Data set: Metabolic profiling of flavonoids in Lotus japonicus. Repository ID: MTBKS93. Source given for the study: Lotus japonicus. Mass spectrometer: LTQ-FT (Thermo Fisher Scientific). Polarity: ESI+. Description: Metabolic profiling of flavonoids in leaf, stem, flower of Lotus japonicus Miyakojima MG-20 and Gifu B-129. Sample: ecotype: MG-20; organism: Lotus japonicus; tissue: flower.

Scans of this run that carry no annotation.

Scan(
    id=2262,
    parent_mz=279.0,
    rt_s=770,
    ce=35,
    mz_values=[148.0,132.1,86.0,130.0],
    intensity_values=[10000,7979,532,309]
)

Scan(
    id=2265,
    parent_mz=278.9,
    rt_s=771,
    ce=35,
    mz_values=[148.0,132.1,86.0,130.0],
    intensity_values=[10000,7788,584,358]
)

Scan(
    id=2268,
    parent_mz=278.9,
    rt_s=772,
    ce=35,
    mz_values=[148.0,132.1,86.0,130.1,88.1],
    intensity_values=[10000,7808,560,362,215]
)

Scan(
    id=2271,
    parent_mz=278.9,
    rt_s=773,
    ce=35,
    mz_values=[148.1,132.1,86.2,130.0],
    intensity_values=[10000,7412,461,409]
)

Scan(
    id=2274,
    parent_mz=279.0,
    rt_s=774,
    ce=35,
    mz_values=[148.0,132.0,86.1,130.0],
    intensity_values=[10000,8252,533,354]
)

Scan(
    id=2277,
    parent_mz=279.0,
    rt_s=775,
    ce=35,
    mz_values=[148.0,132.1,86.1,130.0],
    intensity_values=[10000,8149,540,377]
)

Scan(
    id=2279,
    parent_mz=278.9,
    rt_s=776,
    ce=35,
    mz_values=[148.0,132.2,86.1,130.0],
    intensity_values=[10000,8281,564,308]
)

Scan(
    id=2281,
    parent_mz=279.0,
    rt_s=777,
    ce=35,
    mz_values=[148.0,132.1,86.1,130.1],
    intensity_values=[10000,8154,542,372]
)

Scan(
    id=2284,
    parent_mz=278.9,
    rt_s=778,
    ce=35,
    mz_values=[148.1,132.1,86.1,130.0],
    intensity_values=[10000,8560,476,296]
)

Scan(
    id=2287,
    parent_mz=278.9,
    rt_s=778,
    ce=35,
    mz_values=[148.0,132.1,86.0,130.0],
    intensity_values=[10000,8135,597,316]
)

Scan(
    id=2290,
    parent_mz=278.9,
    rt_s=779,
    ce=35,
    mz_values=[148.0,132.1,86.1,130.0],
    intensity_values=[10000,8037,640,428]
)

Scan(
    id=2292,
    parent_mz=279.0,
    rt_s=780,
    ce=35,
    mz_values=[148.0,132.1,86.0,130.0],
    intensity_values=[10000,7861,518,363]
)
